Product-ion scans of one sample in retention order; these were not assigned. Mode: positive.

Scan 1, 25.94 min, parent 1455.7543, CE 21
Mz 203.0856 Int 100, Mz 1125.3125 Int 19, Mz 151.1600 Int 18, Mz 251.0362 Int 17,
Mz 905.7504 Int 17

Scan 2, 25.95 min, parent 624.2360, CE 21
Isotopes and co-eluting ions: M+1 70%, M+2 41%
Mz 624.2375 Int 100, Mz 239.0945 Int 63, Mz 295.1028 Int 46, Mz 221.0840 Int 41,
Mz 370.2252 Int 34, Mz 67.0599 Int 31, Mz 153.9688 Int 30, Mz 238.7267 Int 28,
Mz 262.0465 Int 28, Mz 563.8404 Int 27, Mz 67.0427 Int 27, Mz 225.0437 Int 26,
Mz 208.0131 Int 26, Mz 124.9300 Int 26

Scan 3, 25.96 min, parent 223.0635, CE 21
Mz 223.0634 Int 100, Mz 149.0232 Int 48, Mz 92.0102 Int 19, Mz 63.9487 Int 18,
Mz 136.8221 Int 18, Mz 149.0713 Int 17

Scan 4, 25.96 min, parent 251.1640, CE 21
Mz 251.1636 Int 100, Mz 98.9843 Int 21, Mz 223.0755 Int 15, Mz 98.0312 Int 15,
Mz 134.9826 Int 14, Mz 203.1187 Int 12, Mz 53.9449 Int 12, Mz 220.1567 Int 12,
Mz 111.1428 Int 11

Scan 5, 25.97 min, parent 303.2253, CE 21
Mz 102.1279 Int 100, Mz 184.0788 Int 50, Mz 141.8217 Int 44, Mz 54.9693 Int 43

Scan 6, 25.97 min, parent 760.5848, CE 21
Mz 203.0849 Int 100, Mz 299.0614 Int 56, Mz 149.0448 Int 40, Mz 281.0525 Int 39,
Mz 431.0873 Int 33, Mz 415.0366 Int 29, Mz 355.0692 Int 28, Mz 221.0845 Int 26,
Mz 300.0637 Int 25, Mz 301.0590 Int 24, Mz 429.0890 Int 23, Mz 184.0730 Int 21,
Mz 417.0345 Int 21, Mz 361.0265 Int 18

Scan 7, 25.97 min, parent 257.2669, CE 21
Mz 257.2670 Int 100, Mz 203.0857 Int 54

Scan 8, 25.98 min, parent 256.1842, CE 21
Mz 256.1842 Int 100, Mz 194.0092 Int 15, Mz 242.2792 Int 2, Mz 112.0789 Int 2

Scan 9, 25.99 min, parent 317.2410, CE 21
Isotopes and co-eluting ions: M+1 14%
Mz 102.1278 Int 100, Mz 296.8156 Int 43, Mz 215.9451 Int 41, Mz 315.3041 Int 39

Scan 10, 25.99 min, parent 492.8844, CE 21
Mz 203.0850 Int 100, Mz 102.1276 Int 89, Mz 492.8843 Int 47, Mz 158.9645 Int 41,
Mz 446.9875 Int 17, Mz 106.0147 Int 16, Mz 302.3438 Int 14

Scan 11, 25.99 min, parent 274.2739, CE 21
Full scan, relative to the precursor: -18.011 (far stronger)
Mz 274.2746 Int 100, Mz 81.8658 Int 12, Mz 78.5092 Int 12, Mz 74.7612 Int 12,
Mz 51.0827 Int 12, Mz 165.4424 Int 12, Mz 145.3772 Int 11, Mz 137.8901 Int 11,
Mz 146.3523 Int 11, Mz 57.2916 Int 11, Mz 54.6279 Int 10

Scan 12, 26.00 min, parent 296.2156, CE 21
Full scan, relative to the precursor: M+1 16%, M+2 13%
Mz 296.2156 Int 100, Mz 207.1859 Int 48, Mz 125.1073 Int 29, Mz 90.9768 Int 16,
Mz 99.0537 Int 6, Mz 79.0997 Int 5

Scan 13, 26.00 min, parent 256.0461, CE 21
Mz 256.0460 Int 100, Mz 194.0095 Int 81, Mz 203.0853 Int 47, Mz 60.0575 Int 8,
Mz 73.9019 Int 8, Mz 161.0697 Int 8, Mz 123.0247 Int 8, Mz 75.8800 Int 8

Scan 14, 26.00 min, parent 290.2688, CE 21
Mz 290.2698 Int 100, Mz 93.0382 Int 23, Mz 216.6613 Int 21, Mz 124.5154 Int 20

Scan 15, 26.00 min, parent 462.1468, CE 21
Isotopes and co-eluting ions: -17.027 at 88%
Mz 74.9447 Int 100, Mz 296.7483 Int 100, Mz 102.0640 Int 93, Mz 50.9418 Int 91,
Mz 203.2457 Int 90, Mz 134.8799 Int 89

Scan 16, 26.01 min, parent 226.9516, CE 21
Mz 90.9766 Int 100, Mz 202.0897 Int 47, Mz 67.0285 Int 32, Mz 52.9597 Int 32,
Mz 154.1591 Int 31, Mz 225.0536 Int 29, Mz 209.7833 Int 26

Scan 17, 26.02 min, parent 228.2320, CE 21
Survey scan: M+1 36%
Mz 228.2322 Int 100, Mz 89.0484 Int 6, Mz 202.8031 Int 6, Mz 110.9801 Int 5,
Mz 137.8550 Int 5

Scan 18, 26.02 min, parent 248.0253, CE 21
Mz 248.0252 Int 100, Mz 174.9725 Int 20, Mz 88.9546 Int 17, Mz 134.1548 Int 13,
Mz 185.8947 Int 12, Mz 60.0865 Int 12, Mz 131.1432 Int 12

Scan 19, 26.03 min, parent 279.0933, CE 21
Mz 149.0235 Int 100, Mz 279.0934 Int 99, Mz 167.0345 Int 27, Mz 57.0700 Int 21,
Mz 221.2438 Int 19, Mz 233.1805 Int 14

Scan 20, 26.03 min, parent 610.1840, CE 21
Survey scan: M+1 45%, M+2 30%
Mz 610.1840 Int 100, Mz 355.0696 Int 92, Mz 203.0856 Int 52, Mz 239.0948 Int 12,
Mz 299.0609 Int 12, Mz 281.0505 Int 11, Mz 242.9905 Int 10, Mz 118.0648 Int 8,
Mz 521.8668 Int 8, Mz 77.9980 Int 8, Mz 140.1165 Int 8

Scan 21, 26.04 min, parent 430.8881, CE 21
Mz 158.9641 Int 100, Mz 101.0919 Int 59, Mz 119.7073 Int 57, Mz 66.8503 Int 56,
Mz 145.6498 Int 55, Mz 72.1701 Int 54, Mz 104.2851 Int 52, Mz 86.7182 Int 50,
Mz 395.5836 Int 48, Mz 113.4526 Int 45

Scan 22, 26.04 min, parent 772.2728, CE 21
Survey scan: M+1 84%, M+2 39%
Mz 772.2704 Int 100, Mz 369.1227 Int 91, Mz 84.1064 Int 62, Mz 82.9602 Int 56,
Mz 320.3009 Int 56, Mz 445.9206 Int 53, Mz 288.8176 Int 52, Mz 123.0381 Int 48

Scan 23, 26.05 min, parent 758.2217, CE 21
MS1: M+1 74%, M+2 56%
Mz 758.2211 Int 100, Mz 299.0622 Int 30, Mz 359.0282 Int 18, Mz 415.0370 Int 13,
Mz 355.0695 Int 13, Mz 429.0902 Int 11, Mz 281.0516 Int 8, Mz 503.1067 Int 8,
Mz 149.0450 Int 6, Mz 221.0846 Int 6, Mz 239.0957 Int 5, Mz 225.0438 Int 4,
Mz 167.0556 Int 4, Mz 341.0176 Int 3

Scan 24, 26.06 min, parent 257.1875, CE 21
Mz 257.1878 Int 100, Mz 202.0898 Int 19

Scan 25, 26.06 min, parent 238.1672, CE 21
Mz 238.1670 Int 100, Mz 203.0859 Int 46, Mz 132.0889 Int 24, Mz 131.0855 Int 22,
Mz 182.0805 Int 6

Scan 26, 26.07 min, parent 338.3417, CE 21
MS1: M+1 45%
Mz 338.3422 Int 100, Mz 260.3044 Int 15, Mz 79.9382 Int 14, Mz 277.8364 Int 14,
Mz 259.3168 Int 14, Mz 312.1878 Int 14, Mz 59.0624 Int 13

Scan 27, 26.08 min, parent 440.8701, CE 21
Mz 108.2466 Int 100, Mz 96.1193 Int 99, Mz 132.4514 Int 99, Mz 185.7136 Int 98,
Mz 66.6154 Int 90, Mz 294.5873 Int 87, Mz 82.9910 Int 75, Mz 83.9086 Int 74

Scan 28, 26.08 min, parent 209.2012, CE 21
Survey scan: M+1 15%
Mz 209.2013 Int 100, Mz 203.0859 Int 13, Mz 125.1398 Int 2, Mz 124.8814 Int 2,
Mz 117.9317 Int 2, Mz 184.0204 Int 2, Mz 143.0414 Int 2, Mz 167.9477 Int 2,
Mz 203.7724 Int 2, Mz 64.9929 Int 2

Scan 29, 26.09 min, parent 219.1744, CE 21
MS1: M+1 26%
Mz 219.1744 Int 100, Mz 59.4615 Int 5, Mz 83.2684 Int 5, Mz 63.6552 Int 5,
Mz 158.5961 Int 4, Mz 191.8020 Int 4

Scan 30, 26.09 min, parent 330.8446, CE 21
Mz 203.0853 Int 100, Mz 138.9205 Int 21, Mz 226.8085 Int 21, Mz 166.9750 Int 20,
Mz 217.1154 Int 19

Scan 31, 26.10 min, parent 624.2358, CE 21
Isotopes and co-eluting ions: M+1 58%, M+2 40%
Mz 624.2355 Int 100, Mz 295.1034 Int 51, Mz 221.0843 Int 45, Mz 225.0433 Int 33,
Mz 560.9271 Int 26, Mz 387.1951 Int 26, Mz 118.1022 Int 26, Mz 239.0948 Int 25,
Mz 267.1276 Int 23, Mz 227.1312 Int 22, Mz 163.9728 Int 22, Mz 94.9491 Int 21

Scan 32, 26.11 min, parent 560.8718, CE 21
Mz 287.0422 Int 100, Mz 217.9610 Int 96, Mz 125.0207 Int 95, Mz 386.3305 Int 87,
Mz 260.9567 Int 85

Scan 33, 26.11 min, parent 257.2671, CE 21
Mz 257.2668 Int 100, Mz 203.0851 Int 52, Mz 246.9088 Int 8, Mz 231.2853 Int 7,
Mz 53.0604 Int 7, Mz 156.8610 Int 6

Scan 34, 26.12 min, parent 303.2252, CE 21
Mz 202.0779 Int 100, Mz 102.1278 Int 82, Mz 203.0845 Int 28, Mz 294.9531 Int 22,
Mz 177.0441 Int 21

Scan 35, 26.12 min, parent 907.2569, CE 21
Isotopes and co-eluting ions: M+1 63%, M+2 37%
Mz 202.0776 Int 100, Mz 355.0698 Int 22, Mz 203.0827 Int 19, Mz 388.0759 Int 18,
Mz 146.9997 Int 17, Mz 511.7055 Int 17, Mz 361.1052 Int 17, Mz 754.7910 Int 16,
Mz 389.4156 Int 16, Mz 261.1567 Int 15, Mz 484.3405 Int 15

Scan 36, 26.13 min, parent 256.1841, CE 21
Mz 256.1841 Int 100, Mz 194.0092 Int 13, Mz 202.0776 Int 13, Mz 110.9092 Int 2,
Mz 50.9577 Int 2, Mz 51.9608 Int 2, Mz 87.0156 Int 2, Mz 124.9408 Int 2,
Mz 116.1319 Int 2, Mz 169.8848 Int 2, Mz 99.8608 Int 2

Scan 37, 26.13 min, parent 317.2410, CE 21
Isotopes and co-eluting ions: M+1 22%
Mz 202.0778 Int 100, Mz 102.1278 Int 65, Mz 299.1614 Int 17, Mz 203.0839 Int 15,
Mz 121.9772 Int 14, Mz 169.9062 Int 13, Mz 167.1844 Int 12

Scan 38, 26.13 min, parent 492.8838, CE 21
Mz 202.0779 Int 100, Mz 102.1278 Int 50, Mz 158.9642 Int 42, Mz 492.8840 Int 33,
Mz 203.0849 Int 22, Mz 302.1451 Int 15, Mz 402.7806 Int 14, Mz 92.9503 Int 14

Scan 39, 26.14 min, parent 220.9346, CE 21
Mz 202.0775 Int 100, Mz 90.9767 Int 37, Mz 89.0743 Int 12

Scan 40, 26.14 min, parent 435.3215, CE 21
Mz 202.0777 Int 100, Mz 411.1581 Int 18, Mz 203.0845 Int 17, Mz 113.1190 Int 17

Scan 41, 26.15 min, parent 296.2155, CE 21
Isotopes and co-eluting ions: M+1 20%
Mz 296.2157 Int 100, Mz 207.1856 Int 50, Mz 202.0779 Int 42, Mz 125.1073 Int 28,
Mz 90.9767 Int 15, Mz 203.0854 Int 9, Mz 195.0066 Int 8, Mz 290.2186 Int 7,
Mz 189.2245 Int 7, Mz 67.0229 Int 7, Mz 234.8958 Int 6

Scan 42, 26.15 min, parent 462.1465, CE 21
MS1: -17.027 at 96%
Mz 202.0778 Int 100, Mz 361.5175 Int 16, Mz 167.3863 Int 16, Mz 278.4442 Int 15,
Mz 171.3684 Int 14, Mz 186.8052 Int 14, Mz 61.1413 Int 14

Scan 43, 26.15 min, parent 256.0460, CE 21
Mz 256.0458 Int 100, Mz 202.0777 Int 67, Mz 194.0092 Int 65, Mz 203.9623 Int 9,
Mz 111.9557 Int 8

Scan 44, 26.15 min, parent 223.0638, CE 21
Mz 202.0777 Int 100, Mz 223.0630 Int 73, Mz 149.0237 Int 23, Mz 203.0846 Int 15,
Mz 79.9324 Int 14

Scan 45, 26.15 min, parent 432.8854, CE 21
Mz 202.0776 Int 100, Mz 432.8843 Int 18, Mz 215.1104 Int 16, Mz 73.0157 Int 15,
Mz 137.0359 Int 15, Mz 351.1880 Int 15, Mz 137.0289 Int 14, Mz 144.0342 Int 14,
Mz 151.9886 Int 14

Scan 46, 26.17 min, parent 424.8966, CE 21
Mz 203.0855 Int 100, Mz 158.9644 Int 56, Mz 424.8968 Int 29, Mz 106.9036 Int 14

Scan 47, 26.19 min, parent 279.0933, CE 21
Mz 279.0928 Int 100, Mz 149.0235 Int 92, Mz 167.0341 Int 25, Mz 195.7951 Int 12,
Mz 83.0106 Int 11, Mz 220.2745 Int 11, Mz 57.0389 Int 10

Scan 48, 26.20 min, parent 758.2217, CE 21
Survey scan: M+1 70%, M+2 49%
Mz 758.2218 Int 100, Mz 299.0617 Int 34, Mz 429.0887 Int 18, Mz 355.0699 Int 15,
Mz 503.1073 Int 14, Mz 415.0364 Int 14, Mz 359.0292 Int 14, Mz 281.0517 Int 13,
Mz 149.0450 Int 10, Mz 341.0185 Int 9, Mz 239.0949 Int 8, Mz 221.0838 Int 6,
Mz 299.0813 Int 4, Mz 433.1945 Int 4

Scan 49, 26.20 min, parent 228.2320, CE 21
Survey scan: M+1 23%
Mz 228.2322 Int 100, Mz 57.0757 Int 6, Mz 151.0205 Int 6, Mz 139.0448 Int 6

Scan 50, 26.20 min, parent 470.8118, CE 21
Mz 308.1390 Int 100, Mz 384.9824 Int 98, Mz 433.5235 Int 91, Mz 142.1553 Int 89,
Mz 60.0426 Int 81, Mz 51.9482 Int 80

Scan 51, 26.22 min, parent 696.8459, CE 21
Mz 203.0859 Int 100, Mz 139.0506 Int 20, Mz 153.9751 Int 15, Mz 146.8502 Int 15

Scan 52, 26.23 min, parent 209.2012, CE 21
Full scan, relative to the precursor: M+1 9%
Mz 209.2012 Int 100, Mz 64.9494 Int 2, Mz 168.1406 Int 2, Mz 95.8804 Int 2,
Mz 65.8932 Int 2, Mz 89.0018 Int 2, Mz 72.0464 Int 2

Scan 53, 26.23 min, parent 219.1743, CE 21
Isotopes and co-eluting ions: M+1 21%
Mz 219.1743 Int 100, Mz 117.9925 Int 6, Mz 166.9823 Int 5, Mz 199.1678 Int 5

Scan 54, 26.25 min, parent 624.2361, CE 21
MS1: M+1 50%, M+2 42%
Mz 624.2336 Int 100, Mz 295.1041 Int 39, Mz 225.0423 Int 36, Mz 369.1231 Int 28,
Mz 239.0957 Int 27, Mz 291.0413 Int 24, Mz 116.8535 Int 23, Mz 221.0851 Int 22,
Mz 83.9585 Int 22, Mz 421.1621 Int 22, Mz 360.9813 Int 21, Mz 94.9539 Int 20

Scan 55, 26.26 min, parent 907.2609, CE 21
Mz 907.2570 Int 100, Mz 430.0902 Int 20, Mz 370.1212 Int 19, Mz 557.0568 Int 18,
Mz 320.2227 Int 18, Mz 743.1316 Int 17, Mz 499.0797 Int 17, Mz 355.0680 Int 17,
Mz 628.3144 Int 16, Mz 504.3976 Int 16, Mz 578.7784 Int 16, Mz 563.2397 Int 15,
Mz 515.2466 Int 15, Mz 133.0721 Int 15

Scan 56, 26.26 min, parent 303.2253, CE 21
Mz 102.1277 Int 100, Mz 202.0897 Int 49, Mz 168.1490 Int 37, Mz 62.9918 Int 34,
Mz 51.0306 Int 30

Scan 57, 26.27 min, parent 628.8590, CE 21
Mz 492.8841 Int 100, Mz 581.4805 Int 51, Mz 166.8441 Int 48, Mz 85.0701 Int 46,
Mz 345.4005 Int 45, Mz 409.4872 Int 42

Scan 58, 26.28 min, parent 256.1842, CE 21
Mz 256.1842 Int 100, Mz 194.0093 Int 12, Mz 129.1488 Int 1, Mz 119.8851 Int 1

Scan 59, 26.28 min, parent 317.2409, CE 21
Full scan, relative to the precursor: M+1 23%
Mz 102.1277 Int 100, Mz 73.9478 Int 21, Mz 91.9102 Int 21, Mz 79.9882 Int 20,
Mz 171.0934 Int 20, Mz 54.9595 Int 19, Mz 146.9559 Int 19, Mz 111.8620 Int 18,
Mz 97.9018 Int 18

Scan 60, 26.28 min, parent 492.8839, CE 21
Mz 102.1277 Int 100, Mz 203.0853 Int 61, Mz 158.9642 Int 25, Mz 492.8826 Int 21,
Mz 99.8986 Int 18, Mz 56.0198 Int 17, Mz 260.2871 Int 15, Mz 267.8048 Int 13,
Mz 207.8148 Int 13, Mz 300.7904 Int 13, Mz 68.9524 Int 12

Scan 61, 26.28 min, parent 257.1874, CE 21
Mz 257.1874 Int 100, Mz 195.0125 Int 18

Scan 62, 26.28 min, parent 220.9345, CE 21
Mz 90.9767 Int 100, Mz 220.9346 Int 57, Mz 77.8980 Int 41, Mz 216.1116 Int 40,
Mz 101.8656 Int 35, Mz 95.0163 Int 34, Mz 94.0911 Int 32, Mz 158.1954 Int 32

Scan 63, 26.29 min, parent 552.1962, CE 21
Mz 72.0491 Int 100, Mz 182.8407 Int 89, Mz 253.0998 Int 84, Mz 137.0405 Int 82,
Mz 355.0925 Int 80

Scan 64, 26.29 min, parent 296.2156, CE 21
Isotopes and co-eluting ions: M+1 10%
Mz 296.2156 Int 100, Mz 207.1857 Int 41, Mz 203.0855 Int 24, Mz 125.1073 Int 22,
Mz 90.9766 Int 7, Mz 157.1540 Int 4, Mz 90.0151 Int 4, Mz 51.0096 Int 4,
Mz 53.9604 Int 4, Mz 82.0714 Int 4

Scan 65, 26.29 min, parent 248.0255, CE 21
Mz 203.0853 Int 100, Mz 248.0256 Int 98, Mz 174.9731 Int 24, Mz 93.0603 Int 19,
Mz 202.7669 Int 15, Mz 183.1848 Int 15, Mz 99.0552 Int 14, Mz 81.9969 Int 14,
Mz 51.9098 Int 14

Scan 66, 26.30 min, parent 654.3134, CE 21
Mz 134.9086 Int 100, Mz 441.4262 Int 93, Mz 365.8609 Int 92, Mz 268.3350 Int 89

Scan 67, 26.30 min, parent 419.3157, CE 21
Mz 405.0977 Int 100, Mz 321.7643 Int 84, Mz 64.9829 Int 82, Mz 305.9378 Int 80,
Mz 174.8899 Int 80, Mz 184.8191 Int 76, Mz 60.8952 Int 75, Mz 63.9113 Int 67

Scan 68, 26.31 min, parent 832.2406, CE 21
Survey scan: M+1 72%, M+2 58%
Mz 832.2396 Int 100, Mz 355.0699 Int 48, Mz 203.0853 Int 25, Mz 299.0623 Int 16,
Mz 239.0950 Int 11, Mz 149.0450 Int 9, Mz 221.0844 Int 9, Mz 429.0893 Int 8,
Mz 281.0514 Int 8, Mz 415.0365 Int 7, Mz 400.2977 Int 5, Mz 201.2228 Int 5

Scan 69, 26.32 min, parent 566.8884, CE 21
Mz 203.0852 Int 100, Mz 503.4294 Int 19, Mz 409.8053 Int 18, Mz 389.4485 Int 16,
Mz 161.8705 Int 15, Mz 72.9102 Int 15

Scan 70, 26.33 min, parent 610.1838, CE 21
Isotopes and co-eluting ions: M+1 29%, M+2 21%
Mz 610.1830 Int 100, Mz 355.0699 Int 76, Mz 299.0622 Int 21, Mz 239.0957 Int 14,
Mz 372.7004 Int 10, Mz 72.0722 Int 10, Mz 73.0469 Int 10, Mz 116.0974 Int 10,
Mz 153.1042 Int 9, Mz 221.0853 Int 9, Mz 337.3524 Int 9, Mz 145.1794 Int 9,
Mz 536.8109 Int 9, Mz 263.7234 Int 9

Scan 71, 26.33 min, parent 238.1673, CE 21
Mz 238.1666 Int 100, Mz 202.0777 Int 41, Mz 132.0890 Int 18, Mz 131.0854 Int 13,
Mz 203.0853 Int 9, Mz 107.9735 Int 7, Mz 125.8737 Int 7, Mz 85.9314 Int 6,
Mz 72.9619 Int 6

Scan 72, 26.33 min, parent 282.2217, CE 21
Mz 202.0777 Int 100, Mz 282.2217 Int 83, Mz 203.0846 Int 16, Mz 107.9440 Int 15,
Mz 187.1216 Int 15, Mz 55.0688 Int 13, Mz 88.1230 Int 13, Mz 80.0371 Int 13,
Mz 60.9128 Int 12

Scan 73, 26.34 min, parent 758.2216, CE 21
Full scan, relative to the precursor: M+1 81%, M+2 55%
Mz 758.2217 Int 100, Mz 299.0618 Int 31, Mz 359.0288 Int 21, Mz 202.0779 Int 17,
Mz 415.0356 Int 14, Mz 503.1068 Int 12, Mz 281.0522 Int 12, Mz 429.0886 Int 11,
Mz 355.0701 Int 9, Mz 341.0179 Int 8, Mz 225.0430 Int 7, Mz 167.0554 Int 5,
Mz 221.0845 Int 5, Mz 239.0954 Int 5

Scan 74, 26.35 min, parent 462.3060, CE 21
Mz 202.0782 Int 100, Mz 203.0860 Int 23, Mz 181.1736 Int 15, Mz 73.9407 Int 13

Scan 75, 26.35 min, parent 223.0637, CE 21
Mz 202.0775 Int 100, Mz 223.0630 Int 90, Mz 149.0232 Int 29, Mz 142.1093 Int 17,
Mz 203.0826 Int 16

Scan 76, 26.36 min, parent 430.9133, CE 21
Mz 202.0778 Int 100, Mz 158.9640 Int 78, Mz 98.9840 Int 22, Mz 294.8773 Int 14,
Mz 159.1008 Int 14, Mz 152.8087 Int 13, Mz 408.2361 Int 13, Mz 383.9485 Int 13,
Mz 75.0125 Int 13

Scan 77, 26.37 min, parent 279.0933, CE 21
Mz 149.0231 Int 100, Mz 279.0925 Int 85, Mz 202.0776 Int 76, Mz 167.0338 Int 37,
Mz 57.0699 Int 23, Mz 203.0834 Int 13, Mz 251.0707 Int 13, Mz 82.1033 Int 10,
Mz 193.8595 Int 9

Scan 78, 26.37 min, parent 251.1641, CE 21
Mz 251.1638 Int 100, Mz 202.0772 Int 77, Mz 98.9842 Int 15, Mz 223.0757 Int 14,
Mz 87.9438 Int 13, Mz 140.9916 Int 12, Mz 53.9055 Int 11

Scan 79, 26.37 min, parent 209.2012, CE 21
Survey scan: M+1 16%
Mz 209.2012 Int 100, Mz 203.0859 Int 5, Mz 149.0236 Int 2, Mz 135.9061 Int 1,
Mz 91.0714 Int 1, Mz 122.0719 Int 1, Mz 79.9730 Int 1

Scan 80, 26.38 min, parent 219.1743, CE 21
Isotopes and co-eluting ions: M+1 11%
Mz 219.1744 Int 100, Mz 204.7674 Int 3, Mz 160.1803 Int 3

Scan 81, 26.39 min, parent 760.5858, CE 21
Mz 184.0733 Int 100, Mz 760.5858 Int 34, Mz 299.0609 Int 26, Mz 203.0858 Int 23,
Mz 281.0503 Int 11, Mz 301.0588 Int 11, Mz 149.0446 Int 10, Mz 417.0359 Int 10,
Mz 431.0868 Int 9, Mz 300.0623 Int 8, Mz 505.1063 Int 8, Mz 360.0273 Int 7,
Mz 430.0903 Int 7, Mz 341.0206 Int 7

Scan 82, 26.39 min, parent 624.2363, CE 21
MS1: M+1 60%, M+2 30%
Mz 624.2333 Int 100, Mz 221.0845 Int 94, Mz 225.0434 Int 86, Mz 295.1028 Int 83,
Mz 202.0898 Int 81, Mz 483.6702 Int 55, Mz 354.8470 Int 52, Mz 114.8985 Int 52,
Mz 622.1128 Int 51, Mz 551.1428 Int 47, Mz 276.9109 Int 46, Mz 161.0390 Int 46,
Mz 489.4292 Int 43

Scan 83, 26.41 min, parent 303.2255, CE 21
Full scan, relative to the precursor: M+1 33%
Mz 102.1278 Int 100, Mz 203.0852 Int 87, Mz 237.1339 Int 19, Mz 118.0955 Int 17,
Mz 249.0950 Int 17, Mz 148.8956 Int 16

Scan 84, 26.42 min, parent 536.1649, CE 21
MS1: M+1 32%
Mz 536.1631 Int 100, Mz 299.0614 Int 56, Mz 61.0154 Int 45, Mz 337.2953 Int 42,
Mz 90.8647 Int 42, Mz 285.2753 Int 40, Mz 148.9251 Int 38

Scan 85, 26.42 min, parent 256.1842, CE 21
Mz 256.1842 Int 100, Mz 194.0092 Int 9

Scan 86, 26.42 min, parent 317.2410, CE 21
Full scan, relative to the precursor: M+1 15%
Mz 102.1276 Int 100, Mz 299.1617 Int 26, Mz 238.7934 Int 16, Mz 223.7440 Int 15,
Mz 189.7962 Int 15, Mz 93.1012 Int 14, Mz 82.0169 Int 14, Mz 152.9970 Int 13

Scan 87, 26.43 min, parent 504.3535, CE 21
Mz 102.1278 Int 100, Mz 124.0268 Int 38, Mz 135.0150 Int 38, Mz 76.9167 Int 37,
Mz 83.8673 Int 37, Mz 365.1474 Int 36, Mz 82.9475 Int 35, Mz 80.1094 Int 32,
Mz 257.7367 Int 31, Mz 94.9247 Int 30

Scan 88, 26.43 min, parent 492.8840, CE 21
Mz 102.1277 Int 100, Mz 158.9642 Int 15, Mz 492.8838 Int 7, Mz 85.1012 Int 5,
Mz 88.9131 Int 3, Mz 126.9083 Int 3, Mz 139.1774 Int 3

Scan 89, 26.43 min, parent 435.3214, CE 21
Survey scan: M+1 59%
Mz 219.8705 Int 100, Mz 292.5655 Int 95, Mz 79.7833 Int 95, Mz 58.3560 Int 93,
Mz 101.8225 Int 93, Mz 60.3801 Int 93, Mz 51.6178 Int 91, Mz 61.6461 Int 88,
Mz 207.7014 Int 86, Mz 51.7378 Int 85, Mz 63.0048 Int 84, Mz 430.3922 Int 83

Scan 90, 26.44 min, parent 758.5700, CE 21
Mz 758.5705 Int 100, Mz 184.0733 Int 96, Mz 299.0617 Int 95, Mz 359.0299 Int 59,
Mz 355.0696 Int 55, Mz 281.0507 Int 53, Mz 429.0879 Int 51, Mz 415.0361 Int 48,
Mz 503.1075 Int 39, Mz 341.0181 Int 36, Mz 149.0450 Int 32, Mz 239.0948 Int 31,
Mz 221.0838 Int 30, Mz 225.0426 Int 23

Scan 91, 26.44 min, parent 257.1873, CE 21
Mz 257.1874 Int 100, Mz 195.0118 Int 4, Mz 82.9414 Int 4

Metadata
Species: Homo sapiens; human cytomegalovirus
MS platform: Thermo Orbitrap Exploris 240
Preparation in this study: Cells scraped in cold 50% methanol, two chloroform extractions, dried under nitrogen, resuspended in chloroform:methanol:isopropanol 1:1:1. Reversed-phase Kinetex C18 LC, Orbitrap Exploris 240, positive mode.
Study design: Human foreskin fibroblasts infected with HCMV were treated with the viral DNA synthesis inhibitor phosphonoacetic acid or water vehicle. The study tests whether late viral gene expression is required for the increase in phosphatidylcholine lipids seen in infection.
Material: cultured primary fibroblast cells
Strain: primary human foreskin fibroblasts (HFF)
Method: positive mode, reversed phase C18
Treatment: HCMV infection with vehicle (water)
Time: 72 hours post infection
Study: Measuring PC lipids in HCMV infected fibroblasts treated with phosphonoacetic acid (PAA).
